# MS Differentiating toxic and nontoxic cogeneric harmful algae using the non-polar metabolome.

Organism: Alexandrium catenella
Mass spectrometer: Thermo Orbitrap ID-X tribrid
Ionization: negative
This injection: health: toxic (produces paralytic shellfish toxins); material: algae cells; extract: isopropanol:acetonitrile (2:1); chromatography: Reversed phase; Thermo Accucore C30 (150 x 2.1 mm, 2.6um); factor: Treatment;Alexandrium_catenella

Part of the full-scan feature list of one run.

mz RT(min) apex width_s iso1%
951.494 2.40 4.9e5 4 56
677.367 2.40 4.6e5 3 48
475.344 2.40 3.9e5 3 -
297.244 2.40 3.9e5 3 -
585.364 2.40 3.8e5 3 -
427.201 2.40 3.7e5 4 -
826.446 2.40 3.6e5 3 -
757.420 2.40 3.3e5 3 -
1030.638 2.40 3.3e5 3 67
997.810 2.40 3.2e5 3 69
293.176 2.40 3.0e5 3 -
884.509 2.40 3.0e5 4 55
781.428 2.40 2.9e5 4 57
685.466 2.40 2.8e5 2 -
779.462 2.40 2.6e5 3 37
831.503 2.40 2.5e5 3 -
701.430 2.40 2.5e5 4 56
783.457 2.40 2.4e5 3 -
413.247 2.40 2.1e5 3 -
255.233 2.40 1.9e5 5 -
825.501 2.40 1.9e5 4 -
859.452 2.40 1.8e5 3 39
573.310 2.40 1.7e5 3 -
851.528 2.40 1.5e5 3 -
449.328 2.40 1.4e5 3 -
391.252 2.40 1.4e5 2 -
965.552 2.40 1.3e5 4 -
604.425 2.40 1.2e5 3 -
471.333 2.40 1.2e5 6 -
435.312 2.40 1.2e5 2 -
835.498 2.40 1.1e5 3 -
425.364 2.40 1.1e5 4 -
900.465 2.40 1.0e5 3 -
862.569 2.40 1.0e5 11 -
481.300 2.41 3.5e5 3 -
786.387 2.41 3.4e5 3 -
325.184 2.41 3.2e5 3 -
991.528 2.41 2.8e5 4 -
881.450 2.41 2.6e5 3 -
829.397 2.41 2.5e5 3 -
877.499 2.41 2.5e5 3 -
847.488 2.41 2.4e5 3 -
641.390 2.41 2.3e5 3 -
369.301 2.41 2.3e5 3 -
803.508 2.41 2.2e5 3 -
862.500 2.41 2.0e5 3 -
597.413 2.41 2.0e5 3 -
311.169 2.41 2.0e5 3 -
285.244 2.41 2.0e5 4 -
473.293 2.41 1.8e5 5 -
883.510 2.41 1.7e5 3 -
837.537 2.41 1.6e5 3 -
829.524 2.41 1.5e5 4 -
869.472 2.41 1.5e5 6 -
1725.519 2.41 1.5e5 4 -
527.339 2.41 1.4e5 2 -
929.494 2.41 1.4e5 4 -
419.317 2.41 1.4e5 6 -
913.500 2.41 1.3e5 6 -
865.546 2.41 1.2e5 5 -
856.580 2.41 1.2e5 5 -
1300.804 2.41 1.1e5 2 -
499.365 2.41 1.1e5 3 -
785.426 2.42 3.2e5 4 -
481.333 2.42 3.0e5 3 -
473.328 2.42 2.5e5 4 -
397.369 2.42 2.1e5 3 -
1333.808 2.42 1.8e5 3 117
339.254 2.42 1.7e5 2 -
898.508 2.42 1.6e5 3 -
1531.135 2.42 1.5e5 3 -
509.422 2.42 1.4e5 12 -
967.567 2.42 1.3e5 6 -
912.532 2.42 1.2e5 3 -
477.359 2.42 1.2e5 2 -
709.436 2.42 1.2e5 3 -
975.582 2.42 1.1e5 6 -
833.507 2.42 9.9e4 5 -
839.516 2.42 9.9e4 6 -
461.328 2.42 8.6e4 3 -
681.401 2.43 5.2e5 6 56
552.392 2.43 3.3e5 3 -
379.158 2.43 3.1e5 2 -
156.981 2.43 2.9e5 6 -
590.369 2.43 2.5e5 3 -
869.575 2.43 2.4e5 5 88
618.364 2.43 2.0e5 3 -
729.462 2.43 1.9e5 5 -
689.448 2.43 1.7e5 3 -
542.363 2.43 1.7e5 3 -
1665.958 2.43 1.5e5 40 -
692.552 2.43 1.4e5 3 -
455.192 2.43 1.4e5 3 -
376.271 2.43 1.3e5 6 -
834.514 2.43 1.2e5 3 -
837.548 2.43 1.1e5 6 -
909.578 2.43 1.1e5 8 -
861.504 2.43 1.0e5 3 -
845.416 2.43 9.8e4 3 -
813.521 2.43 9.5e4 7 -
750.411 2.43 8.8e4 3 -
377.268 2.44 4.4e5 4 26
1297.624 2.44 2.7e5 4 99
665.355 2.44 1.7e5 6 -
981.177 2.44 1.5e5 2 -
592.425 2.44 1.2e5 3 -
671.372 2.44 9.8e4 3 -
200.859 2.44 9.4e4 3 -
405.301 2.44 9.1e4 5 -
483.009 2.44 8.9e4 13 -
746.470 2.45 4.4e5 4 42
973.517 2.45 4.3e5 4 56
953.531 2.45 4.2e5 2 74
811.508 2.45 2.6e5 5 -
438.267 2.45 2.0e5 4 -
1251.825 2.45 1.9e5 3 61
883.590 2.45 1.8e5 4 -
475.358 2.45 1.8e5 2 -
829.476 2.45 1.8e5 3 -
1729.041 2.45 1.8e5 3 -
655.159 2.45 1.1e5 3 -
755.381 2.45 9.9e4 4 -
220.984 2.45 8.7e4 12 -
892.580 2.46 2.9e5 12 54
827.517 2.46 2.4e5 4 44
972.582 2.46 2.3e5 3 46
666.409 2.46 1.7e5 5 -
908.575 2.46 1.7e5 17 -
1565.964 2.46 1.6e5 38 54
853.543 2.46 1.2e5 6 56
381.280 2.46 1.1e5 4 -
441.370 2.46 1.0e5 2 -
1265.983 2.46 9.3e4 4 -
486.193 2.46 9.0e4 2 -
825.444 2.47 4.6e5 4 -
970.627 2.47 2.4e5 4 73
695.453 2.47 2.4e5 3 41
1071.549 2.47 1.9e5 2 -
910.569 2.47 1.8e5 3 45
909.611 2.47 1.8e5 2 -
867.559 2.47 1.5e5 7 45
621.377 2.47 1.5e5 6 -
937.606 2.47 1.4e5 4 -
402.271 2.47 1.1e5 8 -
709.407 2.47 1.1e5 3 -
728.459 2.47 1.0e5 3 -
537.018 2.47 9.5e4 6 -
463.022 2.47 9.4e4 5 -
401.005 2.47 9.4e4 6 -
885.513 2.47 9.4e4 6 -
1027.554 2.47 5.6e5 3 50
868.522 2.47 1.9e5 3 62
596.424 2.47 1.3e5 4 -
665.406 2.48 2.9e5 8 -
441.203 2.48 1.9e5 4 -
929.359 2.48 1.6e5 4 62
878.503 2.48 1.0e5 4 -
701.402 2.49 5.1e5 4 48
930.574 2.49 2.7e5 4 65
842.423 2.49 2.6e5 3 33
485.349 2.49 1.7e5 5 -
789.493 2.49 1.6e5 4 55
1135.571 2.49 1.6e5 4 85
419.032 2.49 1.3e5 7 -
936.606 2.49 1.3e5 3 -
657.376 2.49 1.2e5 8 -
657.354 2.49 1.2e5 3 -
437.023 2.49 1.1e5 8 -
455.014 2.49 1.1e5 13 -
808.478 2.49 1.1e5 3 -
1765.951 2.49 1.0e5 7 -
683.417 2.49 1.0e5 7 -
313.275 2.49 9.8e4 3 -
633.035 2.49 9.5e4 4 -
613.395 2.49 8.5e4 4 -
1299.635 2.49 8.4e4 6 -
368.999 2.49 8.2e4 11 -
595.421 2.50 4.7e5 4 -
742.444 2.50 3.6e5 3 44
405.017 2.50 1.5e5 9 -
259.002 2.50 1.5e5 8 -
345.104 2.50 1.3e5 12 -
308.998 2.50 1.3e5 32 -
856.437 2.50 1.3e5 3 -
524.278 2.50 1.2e5 3 -
204.989 2.50 1.1e5 11 -
841.580 2.50 1.1e5 7 -
872.575 2.50 1.0e5 8 -
358.994 2.50 9.6e4 7 -
332.998 2.50 9.0e4 12 -
505.011 2.50 9.0e4 9 -
300.992 2.50 8.8e4 7 -
447.027 2.50 8.2e4 7 -
781.420 2.51 5.4e5 3 38
403.264 2.51 4.4e5 4 33
311.259 2.51 1.8e5 5 -
744.454 2.51 1.7e5 4 38
513.381 2.51 1.7e5 4 -
355.321 2.51 1.3e5 3 -
276.992 2.51 1.0e5 8 -
